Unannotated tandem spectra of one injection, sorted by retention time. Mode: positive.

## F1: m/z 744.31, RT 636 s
<pre>
308.62: 0.23
740.33: 0.36
740.40: 0.23
741.29: 0.25
741.30: 0.52
741.39: 0.24
742.31: 0.38
742.39: 0.39
744.29: 1.00
744.37: 0.37
</pre>

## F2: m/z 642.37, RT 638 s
<pre>
462.55: 0.32
483.92: 0.19
574.49: 1.00
575.49: 0.52
575.97: 0.24
576.49: 0.26
638.48: 0.21
642.40: 0.19
642.48: 0.33
642.52: 0.19
</pre>

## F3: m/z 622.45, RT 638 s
<pre>
143.84: 0.29
340.65: 1.00
436.54: 0.27
618.38: 0.38
618.52: 0.35
619.38: 0.38
620.23: 0.25
620.42: 0.24
620.53: 0.30
622.46: 0.52
</pre>

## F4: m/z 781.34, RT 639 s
<pre>
183.77: 0.52
256.81: 0.49
273.81: 0.46
274.79: 0.43
299.81: 0.48
327.79: 0.79
386.66: 0.60
585.58: 0.46
601.57: 0.55
781.34: 1.00
</pre>

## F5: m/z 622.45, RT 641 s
<pre>
268.82: 0.44
336.78: 0.59
338.64: 1.00
340.65: 0.67
341.66: 0.39
556.59: 0.42
618.53: 0.45
619.42: 0.44
620.42: 0.42
622.46: 0.50
</pre>

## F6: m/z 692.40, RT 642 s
<pre>
98.92: 0.14
114.90: 0.22
116.90: 0.13
158.82: 0.13
232.88: 0.15
376.71: 0.27
410.69: 0.14
621.58: 0.18
688.35: 0.14
692.40: 1.00
</pre>

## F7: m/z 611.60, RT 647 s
<pre>
194.76: 0.14
283.83: 0.21
310.64: 0.15
322.69: 0.14
338.61: 0.14
514.63: 0.15
608.33: 0.15
608.37: 0.24
609.57: 0.24
611.60: 1.00
</pre>

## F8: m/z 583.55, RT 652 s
<pre>
74.43: 0.23
154.90: 0.20
220.76: 0.21
226.58: 0.46
252.87: 0.24
338.77: 0.21
432.67: 0.22
580.42: 0.35
583.42: 0.21
583.55: 1.00
</pre>

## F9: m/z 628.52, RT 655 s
<pre>
226.58: 0.34
341.39: 0.29
516.60: 0.29
610.55: 0.40
625.47: 0.33
625.58: 0.36
626.50: 0.59
626.57: 0.94
628.45: 0.38
628.53: 1.00
</pre>

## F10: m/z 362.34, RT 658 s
<pre>
140.85: 0.29
158.71: 1.00
252.65: 0.27
342.64: 0.33
360.59: 0.36
360.65: 0.49
360.68: 0.43
362.57: 0.55
362.60: 0.31
362.65: 0.38
</pre>

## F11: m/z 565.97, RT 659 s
<pre>
158.71: 0.30
163.81: 0.08
226.58: 1.00
275.76: 0.09
282.80: 0.14
283.84: 0.17
310.79: 0.10
311.81: 0.17
562.46: 0.14
563.45: 0.18
</pre>

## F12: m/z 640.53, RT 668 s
<pre>
226.59: 0.57
341.77: 0.60
458.62: 0.45
636.44: 0.36
637.41: 0.41
637.49: 0.42
638.40: 0.39
638.45: 0.35
640.48: 0.70
640.53: 1.00
</pre>

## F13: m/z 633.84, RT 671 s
<pre>
214.08: 0.11
226.58: 1.00
235.78: 0.11
349.66: 0.17
600.40: 0.11
606.51: 0.11
629.53: 0.15
630.47: 0.11
631.47: 0.25
632.10: 0.14
</pre>

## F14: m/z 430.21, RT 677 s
<pre>
90.83: 0.45
158.71: 1.00
159.72: 0.28
204.17: 0.27
226.58: 0.47
302.70: 0.23
314.69: 0.25
316.68: 0.23
428.52: 0.28
430.60: 0.23
</pre>

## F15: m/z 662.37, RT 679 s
<pre>
68.15: 0.08
494.46: 0.58
495.46: 0.16
550.43: 1.00
551.43: 0.16
552.43: 0.14
606.40: 0.71
607.40: 0.19
658.47: 0.10
662.38: 0.13
</pre>

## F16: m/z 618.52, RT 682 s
<pre>
169.69: 0.11
208.73: 0.11
256.65: 0.10
312.76: 0.10
394.60: 0.09
420.55: 0.09
556.56: 0.10
616.48: 0.13
618.39: 0.10
618.52: 1.00
</pre>

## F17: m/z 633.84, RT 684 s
<pre>
158.71: 0.24
166.87: 0.15
226.58: 1.00
227.59: 0.22
568.61: 0.15
629.43: 0.16
630.45: 0.42
630.54: 0.24
631.34: 0.14
632.32: 0.18
</pre>

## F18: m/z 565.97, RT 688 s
<pre>
158.71: 0.39
180.78: 0.09
226.58: 1.00
283.83: 0.09
310.63: 0.13
310.79: 0.11
311.81: 0.11
562.46: 0.16
563.45: 0.12
564.44: 0.13
</pre>

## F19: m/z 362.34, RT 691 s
<pre>
158.70: 1.00
172.86: 0.21
226.58: 0.42
292.72: 0.23
303.73: 0.20
338.40: 0.21
360.64: 0.57
360.69: 0.32
362.58: 0.25
362.65: 0.30
</pre>

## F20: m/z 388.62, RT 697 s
<pre>
121.90: 0.25
150.86: 0.24
156.29: 0.30
226.57: 0.25
322.70: 0.25
328.57: 0.24
342.20: 0.27
368.56: 0.24
386.57: 0.24
388.62: 1.00
</pre>

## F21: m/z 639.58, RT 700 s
<pre>
108.92: 0.20
122.92: 0.20
309.74: 0.23
355.77: 0.33
356.78: 0.23
440.52: 0.23
574.37: 0.23
639.37: 0.19
639.44: 0.24
639.59: 1.00
</pre>

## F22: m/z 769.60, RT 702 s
<pre>
226.58: 0.90
294.45: 0.36
362.34: 1.00
430.21: 0.74
498.09: 0.32
765.23: 0.35
766.23: 0.39
766.42: 0.24
766.47: 0.48
767.21: 0.57
</pre>

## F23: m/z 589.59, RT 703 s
<pre>
109.93: 0.59
242.81: 0.59
256.81: 0.51
273.81: 0.75
276.73: 0.77
469.49: 0.51
470.29: 0.60
586.51: 1.00
586.57: 0.58
587.57: 0.67
</pre>

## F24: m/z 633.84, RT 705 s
<pre>
151.74: 0.08
154.81: 0.07
158.70: 0.20
170.90: 0.08
178.82: 0.08
226.58: 1.00
227.58: 0.08
630.45: 0.23
631.45: 0.10
633.54: 0.07
</pre>

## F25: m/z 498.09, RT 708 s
<pre>
60.02: 0.13
118.82: 0.17
158.71: 1.00
180.79: 0.19
218.79: 0.14
220.92: 0.14
226.58: 0.39
228.59: 0.13
462.49: 0.13
496.01: 0.14
</pre>

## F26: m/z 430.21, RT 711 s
<pre>
158.71: 1.00
180.79: 0.23
189.60: 0.19
226.58: 0.56
227.58: 0.24
318.67: 0.18
386.67: 0.22
428.59: 0.22
430.54: 0.37
430.57: 0.26
</pre>

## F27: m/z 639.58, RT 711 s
<pre>
312.56: 0.12
355.77: 0.31
371.64: 0.12
583.98: 0.11
604.41: 0.12
636.49: 0.19
637.32: 0.12
637.50: 0.12
639.32: 0.12
639.58: 1.00
</pre>

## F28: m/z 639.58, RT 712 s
<pre>
118.80: 0.10
226.56: 0.27
227.57: 0.10
310.76: 0.13
311.79: 0.11
355.73: 0.26
636.34: 0.10
636.43: 0.17
637.43: 0.12
639.51: 1.00
</pre>

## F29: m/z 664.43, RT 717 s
<pre>
226.58: 0.80
351.71: 0.32
362.33: 0.36
550.44: 0.49
660.36: 0.31
660.44: 0.45
661.53: 0.84
662.37: 0.36
662.65: 0.30
664.43: 1.00
</pre>

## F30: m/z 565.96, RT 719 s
<pre>
90.68: 0.11
111.28: 0.10
158.71: 0.11
177.81: 0.09
226.58: 1.00
253.47: 0.11
404.72: 0.09
561.34: 0.10
562.47: 0.42
563.46: 0.12
</pre>

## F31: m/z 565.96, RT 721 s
<pre>
158.71: 0.17
160.71: 0.12
174.87: 0.09
175.93: 0.09
193.92: 0.08
226.58: 1.00
562.37: 0.08
562.46: 0.20
563.53: 0.09
564.45: 0.18
</pre>

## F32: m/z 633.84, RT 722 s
<pre>
50.28: 0.06
89.26: 0.07
157.97: 0.07
158.71: 0.16
179.81: 0.09
226.58: 1.00
362.34: 0.11
364.34: 0.08
630.51: 0.08
631.54: 0.11
</pre>

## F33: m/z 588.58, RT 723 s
<pre>
450.52: 0.15
584.43: 0.14
585.49: 0.15
585.60: 0.17
586.39: 0.16
586.50: 0.19
586.54: 0.16
586.58: 0.18
587.06: 0.14
588.57: 1.00
</pre>

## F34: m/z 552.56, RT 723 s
<pre>
107.80: 0.32
170.88: 0.35
193.77: 0.32
266.85: 0.32
267.87: 0.36
283.83: 0.34
290.69: 0.36
366.58: 0.31
550.45: 0.72
552.57: 1.00
</pre>

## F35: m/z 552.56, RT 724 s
<pre>
106.86: 0.32
154.85: 0.29
158.69: 0.28
218.75: 0.29
226.63: 0.32
548.86: 0.26
549.42: 0.33
549.67: 0.35
550.40: 0.30
552.49: 1.00
</pre>

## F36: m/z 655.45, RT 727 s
<pre>
100.87: 0.19
196.72: 0.21
226.53: 0.25
244.49: 0.20
270.49: 0.19
587.45: 1.00
588.45: 0.56
589.44: 0.22
653.42: 0.20
655.35: 0.80
</pre>

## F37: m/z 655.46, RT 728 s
<pre>
178.77: 0.17
291.86: 0.20
418.52: 0.24
519.40: 0.20
587.45: 1.00
588.45: 0.72
589.45: 0.30
652.31: 0.21
652.38: 0.24
655.35: 0.83
</pre>

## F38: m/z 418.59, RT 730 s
<pre>
110.87: 0.33
147.84: 0.34
170.75: 0.32
216.52: 0.33
234.67: 0.36
373.48: 0.33
416.50: 1.00
416.53: 0.42
416.61: 0.33
418.50: 0.71
</pre>

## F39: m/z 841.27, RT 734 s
<pre>
226.53: 0.44
278.57: 0.23
294.40: 0.23
297.56: 0.22
362.26: 0.58
430.12: 0.66
497.99: 0.28
838.11: 0.18
839.10: 0.29
841.11: 1.00
</pre>

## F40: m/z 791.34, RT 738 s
<pre>
101.96: 0.24
136.88: 0.22
183.74: 0.38
226.54: 0.28
354.55: 0.23
363.26: 0.37
786.03: 0.23
788.12: 0.38
789.03: 0.31
791.18: 1.00
</pre>

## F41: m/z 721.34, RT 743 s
<pre>
108.08: 0.31
183.74: 0.41
226.54: 0.35
243.50: 0.37
358.60: 1.00
359.61: 0.43
362.26: 0.36
363.60: 0.37
684.18: 0.36
718.25: 0.34
</pre>

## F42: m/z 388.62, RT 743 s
<pre>
133.95: 0.16
196.76: 0.21
290.01: 0.18
318.49: 0.16
322.57: 0.16
331.61: 0.15
340.57: 0.14
386.52: 0.33
388.53: 1.00
388.58: 0.14
</pre>

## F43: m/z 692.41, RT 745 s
<pre>
168.21: 0.30
196.72: 0.32
216.53: 0.38
226.54: 1.00
270.49: 0.33
284.41: 0.30
420.50: 0.34
422.11: 0.50
689.24: 0.38
692.29: 0.93
</pre>

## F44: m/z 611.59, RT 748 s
<pre>
96.93: 0.28
226.54: 0.75
263.78: 0.48
268.47: 0.32
299.74: 0.53
300.74: 0.46
593.49: 1.00
594.49: 0.34
608.23: 0.29
609.21: 0.41
</pre>

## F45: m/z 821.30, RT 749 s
<pre>
183.74: 0.69
226.53: 0.95
229.83: 0.44
278.57: 1.00
296.56: 0.55
430.13: 0.76
677.21: 0.42
705.50: 0.44
816.29: 0.45
821.15: 0.50
</pre>

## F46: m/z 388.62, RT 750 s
<pre>
148.82: 0.32
178.66: 0.54
204.63: 0.30
206.75: 0.32
250.65: 0.34
324.72: 0.32
330.59: 0.46
340.58: 0.30
386.51: 0.52
388.53: 1.00
</pre>

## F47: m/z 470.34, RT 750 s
<pre>
115.85: 0.89
137.21: 0.59
171.80: 1.00
221.71: 0.64
295.14: 0.65
306.45: 0.59
318.87: 0.59
467.47: 0.66
470.42: 0.64
470.47: 0.62
</pre>

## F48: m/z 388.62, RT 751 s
<pre>
204.74: 0.26
232.72: 0.25
250.66: 0.27
292.98: 0.35
302.60: 0.27
330.54: 0.24
331.67: 0.29
362.64: 0.27
386.50: 0.31
388.54: 1.00
</pre>

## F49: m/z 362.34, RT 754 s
<pre>
158.67: 1.00
171.64: 0.33
203.20: 0.35
218.73: 0.28
226.53: 0.31
226.61: 0.37
302.60: 0.30
346.55: 0.33
360.54: 0.35
360.58: 0.43
</pre>

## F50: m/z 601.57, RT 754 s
<pre>
158.67: 0.25
226.54: 0.30
310.72: 0.24
311.73: 0.19
352.26: 0.19
597.51: 0.24
598.42: 0.28
598.52: 0.26
599.45: 0.21
601.44: 1.00
</pre>

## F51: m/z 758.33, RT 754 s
<pre>
216.52: 0.24
226.54: 0.31
352.25: 0.23
362.26: 0.34
558.11: 0.18
624.37: 0.23
754.22: 0.21
754.27: 0.22
754.32: 0.32
758.19: 1.00
</pre>

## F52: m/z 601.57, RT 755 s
<pre>
158.67: 0.24
160.68: 0.19
175.64: 0.20
226.54: 0.25
312.75: 0.18
430.14: 0.19
597.50: 0.56
599.37: 0.32
601.28: 0.18
601.44: 1.00
</pre>

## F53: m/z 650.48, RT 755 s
<pre>
101.88: 0.30
226.53: 0.44
243.50: 0.45
256.67: 0.30
379.22: 0.59
635.49: 0.31
647.38: 0.36
648.24: 0.39
648.33: 0.54
650.34: 1.00
</pre>

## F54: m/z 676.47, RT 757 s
<pre>
94.91: 0.39
135.81: 0.35
226.54: 0.82
277.66: 0.34
440.47: 0.34
606.28: 0.36
672.30: 0.47
672.38: 0.74
674.07: 0.37
676.33: 1.00
</pre>

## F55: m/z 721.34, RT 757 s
<pre>
154.73: 0.33
324.70: 0.34
358.60: 1.00
362.26: 0.47
394.65: 0.38
437.46: 0.34
650.33: 0.38
684.17: 0.48
718.15: 0.47
719.24: 0.41
</pre>

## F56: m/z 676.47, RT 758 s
<pre>
226.56: 0.88
270.50: 0.54
336.49: 0.44
360.62: 0.40
366.65: 0.44
672.38: 0.83
673.37: 0.40
673.43: 0.48
676.25: 0.49
676.39: 1.00
</pre>

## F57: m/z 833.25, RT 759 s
<pre>
226.56: 0.53
280.56: 0.40
347.62: 0.40
354.45: 0.71
362.30: 0.48
430.17: 1.00
692.33: 0.42
830.17: 0.57
833.17: 0.63
833.27: 0.46
</pre>

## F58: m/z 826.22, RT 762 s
<pre>
226.57: 0.16
254.54: 0.16
758.28: 1.00
759.27: 0.44
821.27: 0.23
822.22: 0.17
822.25: 0.29
823.35: 0.18
824.26: 0.19
824.35: 0.16
</pre>

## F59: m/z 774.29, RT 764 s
<pre>
158.68: 0.21
226.55: 0.77
291.66: 0.20
362.28: 0.39
430.14: 0.32
633.44: 0.19
635.45: 0.28
771.19: 0.18
772.21: 0.43
774.17: 1.00
</pre>

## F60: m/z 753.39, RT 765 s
<pre>
48.37: 0.21
163.72: 0.24
208.70: 0.37
219.34: 0.21
234.64: 0.25
252.62: 1.00
270.60: 0.44
271.57: 0.19
382.52: 0.26
750.30: 0.21
</pre>

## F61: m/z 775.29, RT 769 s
<pre>
80.88: 0.23
107.79: 0.20
226.58: 1.00
387.66: 0.22
516.57: 0.21
568.04: 0.21
772.32: 0.76
773.25: 0.29
773.32: 0.28
775.27: 0.47
</pre>

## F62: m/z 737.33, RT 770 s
<pre>
180.75: 0.22
208.74: 0.21
226.58: 0.56
252.65: 1.00
270.63: 0.37
574.60: 0.26
602.57: 0.36
669.46: 0.24
733.39: 0.33
737.42: 0.21
</pre>

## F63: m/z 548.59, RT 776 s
<pre>
204.74: 0.27
309.66: 0.26
316.70: 0.26
344.64: 0.28
478.52: 0.25
485.49: 0.32
546.44: 0.35
546.48: 0.44
548.50: 0.35
548.58: 1.00
</pre>

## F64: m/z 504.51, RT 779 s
<pre>
126.33: 0.27
230.51: 0.29
324.41: 0.32
365.73: 0.23
371.07: 0.25
371.55: 0.27
417.68: 0.31
470.98: 0.31
502.48: 0.41
504.51: 1.00
</pre>

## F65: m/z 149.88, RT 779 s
<pre>
50.04: 0.23
91.90: 0.38
106.92: 0.31
116.85: 0.25
119.88: 1.00
130.85: 0.19
132.85: 0.60
133.87: 0.49
134.88: 0.76
149.88: 0.42
</pre>

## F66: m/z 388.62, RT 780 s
<pre>
166.87: 0.26
178.70: 0.22
215.58: 0.20
261.79: 0.18
302.61: 0.20
340.20: 0.18
344.35: 0.22
386.60: 0.29
388.61: 1.00
388.66: 0.29
</pre>

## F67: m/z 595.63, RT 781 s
<pre>
212.80: 0.08
226.58: 0.13
232.89: 0.11
234.73: 0.12
286.84: 0.10
293.65: 0.08
310.78: 0.20
311.81: 0.15
312.81: 0.20
595.61: 1.00
</pre>

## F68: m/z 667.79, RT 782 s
<pre>
158.70: 0.25
226.58: 1.00
290.67: 0.23
337.79: 0.22
362.33: 0.45
363.32: 0.30
430.20: 0.33
464.45: 0.22
596.29: 0.23
662.81: 0.23
</pre>

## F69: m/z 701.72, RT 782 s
<pre>
158.70: 0.13
226.58: 1.00
227.58: 0.10
294.46: 0.13
358.35: 0.07
362.33: 0.23
363.32: 0.08
430.20: 0.13
547.63: 0.08
698.44: 0.09
</pre>

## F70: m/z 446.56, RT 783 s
<pre>
147.72: 0.43
152.48: 0.46
284.75: 0.39
312.71: 0.60
377.68: 0.39
388.65: 0.46
443.59: 0.42
444.53: 0.40
446.49: 1.00
446.55: 0.95
</pre>

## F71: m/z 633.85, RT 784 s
<pre>
158.70: 0.16
218.79: 0.04
226.58: 1.00
227.58: 0.10
294.45: 0.07
362.33: 0.11
430.22: 0.05
440.10: 0.04
630.51: 0.08
</pre>

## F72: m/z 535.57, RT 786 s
<pre>
132.89: 0.52
142.85: 0.59
144.86: 0.51
158.71: 0.51
158.86: 0.52
168.83: 0.52
226.58: 1.00
254.80: 0.51
387.68: 0.51
532.45: 0.42
</pre>

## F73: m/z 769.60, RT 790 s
<pre>
158.71: 0.11
226.58: 0.47
294.46: 0.13
362.34: 0.62
430.22: 1.00
498.09: 0.67
565.97: 0.30
633.84: 0.17
701.72: 0.13
769.27: 0.13
</pre>

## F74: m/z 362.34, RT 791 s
<pre>
90.83: 0.13
104.86: 0.14
158.04: 0.11
158.71: 1.00
159.71: 0.13
176.68: 0.14
226.58: 0.52
226.76: 0.11
232.73: 0.13
267.86: 0.14
</pre>

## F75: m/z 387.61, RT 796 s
<pre>
125.78: 0.18
214.57: 0.42
232.55: 0.40
250.53: 0.29
275.68: 0.16
340.62: 1.00
343.61: 0.23
358.59: 0.31
358.68: 0.23
366.18: 0.20
</pre>

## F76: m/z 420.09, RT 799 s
<pre>
220.58: 0.84
232.55: 0.76
270.72: 0.65
287.72: 0.62
340.63: 0.69
350.32: 1.00
366.59: 0.97
367.60: 0.81
367.67: 0.65
387.35: 0.61
</pre>

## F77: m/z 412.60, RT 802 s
<pre>
159.10: 0.56
263.02: 0.45
324.81: 0.43
340.63: 1.00
348.30: 0.45
355.72: 0.44
356.32: 0.55
370.29: 0.45
394.63: 0.50
412.60: 0.69
</pre>

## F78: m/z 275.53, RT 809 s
<pre>
88.42: 0.24
107.18: 0.27
181.63: 0.27
183.62: 0.34
183.78: 0.25
195.10: 0.25
196.68: 0.25
198.61: 0.87
216.59: 1.00
234.57: 0.88
</pre>

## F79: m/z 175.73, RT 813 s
<pre>
106.82: 0.35
113.78: 0.46
116.74: 0.71
128.21: 0.44
134.74: 0.35
138.73: 1.00
150.22: 0.38
152.71: 0.49
156.71: 0.73
157.86: 0.32
</pre>

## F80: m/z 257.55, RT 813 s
<pre>
136.70: 0.34
172.63: 0.32
175.64: 0.36
197.69: 0.30
198.61: 0.63
199.59: 0.55
213.57: 0.37
216.59: 0.39
234.57: 1.00
236.57: 0.49
</pre>

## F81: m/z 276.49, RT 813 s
<pre>
146.70: 0.11
198.61: 0.17
199.61: 0.18
216.59: 0.50
234.57: 1.00
235.57: 0.18
251.53: 0.11
252.55: 0.17
274.83: 0.12
276.74: 0.12
</pre>

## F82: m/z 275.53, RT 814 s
<pre>
173.65: 0.16
189.13: 0.15
198.61: 0.69
199.61: 0.15
200.60: 0.20
200.61: 0.19
216.59: 0.33
234.57: 1.00
235.57: 0.18
236.57: 0.15
</pre>

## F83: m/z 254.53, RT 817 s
<pre>
151.56: 0.27
194.59: 0.25
199.60: 0.28
202.59: 0.26
203.62: 0.27
216.58: 0.29
234.57: 1.00
235.57: 0.27
237.47: 0.26
252.55: 0.37
</pre>

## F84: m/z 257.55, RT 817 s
<pre>
46.11: 0.36
167.21: 0.47
200.60: 1.00
209.59: 0.45
219.08: 0.41
222.58: 0.43
234.57: 0.62
235.57: 0.38
236.56: 0.59
252.55: 0.41
</pre>

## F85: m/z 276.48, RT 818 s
<pre>
153.70: 0.43
171.40: 0.44
195.59: 0.61
198.61: 1.00
216.59: 0.87
234.57: 0.90
235.57: 0.54
252.55: 0.70
273.83: 0.41
276.70: 0.41
</pre>

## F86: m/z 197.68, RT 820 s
<pre>
106.82: 0.24
112.60: 0.18
116.79: 0.25
122.75: 0.20
138.73: 0.22
140.73: 0.28
156.71: 0.58
158.71: 0.38
174.69: 1.00
176.69: 0.47
</pre>

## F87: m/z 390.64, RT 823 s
<pre>
148.78: 1.00
149.79: 0.96
150.79: 0.40
202.78: 0.39
250.49: 0.41
256.64: 0.56
288.43: 0.39
301.40: 0.41
321.36: 0.41
388.62: 0.46
</pre>

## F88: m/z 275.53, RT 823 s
<pre>
101.12: 0.32
143.32: 0.31
198.61: 0.50
216.59: 0.47
217.59: 0.57
230.56: 0.29
234.57: 1.00
235.57: 0.51
236.56: 0.45
252.55: 0.88
</pre>

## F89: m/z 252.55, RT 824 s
<pre>
75.38: 0.62
148.74: 0.65
173.13: 0.64
184.67: 0.60
198.61: 1.00
212.58: 0.60
216.59: 0.80
234.57: 0.79
236.57: 0.63
243.03: 0.67
</pre>

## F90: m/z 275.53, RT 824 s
<pre>
185.63: 0.24
186.64: 0.29
192.16: 0.25
198.61: 0.53
216.59: 0.73
218.57: 0.27
225.32: 0.29
234.57: 1.00
235.58: 0.27
240.55: 0.27
</pre>

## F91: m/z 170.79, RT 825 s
<pre>
60.09: 0.37
66.54: 0.40
79.96: 0.39
98.80: 0.32
113.78: 0.47
113.92: 0.35
133.76: 0.40
134.72: 1.00
143.25: 0.43
152.71: 0.53
</pre>

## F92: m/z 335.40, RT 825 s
<pre>
61.99: 0.29
76.60: 0.32
223.81: 0.30
235.07: 0.32
258.47: 0.87
270.50: 0.40
276.46: 1.00
278.88: 0.30
294.44: 0.54
312.41: 0.32
</pre>

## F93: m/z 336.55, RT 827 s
<pre>
136.57: 0.31
147.13: 0.44
238.06: 0.34
258.48: 0.50
260.49: 0.47
276.46: 1.00
277.45: 0.39
278.42: 0.37
286.44: 0.34
289.46: 0.33
</pre>

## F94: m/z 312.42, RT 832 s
<pre>
107.81: 0.54
126.83: 0.49
190.74: 0.63
202.57: 0.49
207.69: 0.55
222.56: 0.64
276.45: 0.62
294.44: 1.00
295.44: 0.51
312.42: 0.54
</pre>

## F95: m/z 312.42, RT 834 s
<pre>
126.84: 0.41
136.70: 0.41
213.57: 0.47
237.54: 0.40
249.49: 0.43
261.99: 0.48
276.46: 1.00
278.46: 0.41
282.67: 0.41
294.43: 0.66
</pre>

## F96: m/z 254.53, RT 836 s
<pre>
99.51: 0.56
113.44: 0.52
179.64: 0.52
181.63: 0.51
183.61: 0.60
198.60: 0.53
200.63: 0.53
216.59: 0.81
234.57: 1.00
252.50: 0.54
</pre>

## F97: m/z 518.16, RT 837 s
<pre>
385.78: 0.51
394.88: 0.48
426.13: 0.51
450.76: 1.00
463.05: 0.60
479.71: 0.72
497.03: 0.53
497.66: 0.61
502.12: 0.47
506.68: 0.59
</pre>

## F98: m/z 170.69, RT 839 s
<pre>
112.90: 0.60
116.76: 0.40
124.77: 0.43
133.76: 0.42
134.26: 0.39
134.72: 1.00
134.76: 0.43
142.75: 0.71
147.78: 0.41
152.71: 0.39
</pre>

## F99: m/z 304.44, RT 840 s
<pre>
130.25: 0.42
202.82: 0.42
220.66: 0.55
227.51: 0.42
236.53: 0.45
240.54: 0.47
245.50: 1.00
257.49: 0.50
264.47: 0.48
270.51: 0.48
</pre>

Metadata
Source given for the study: Bryozoans and Tunicates
MS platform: maXis
Preparation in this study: Extracted with ethyl acetate and methanol; UPLC-MS/MS on a Bruker maXis qTOF.
Study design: Benthic interaction samples (mostly bryozoans and tunicates) were collected from ARMS plates in Moorea.
This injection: extract: ethyl acetate and methanol; method: UPLC-MS/MS qTOF maXis; setting: ARMS plates, Moorea, Pacific Ocean
Title: Moorea Interactions 2014 UPLC-MS/MS qTOF Maxis
Tags: Test complete submission
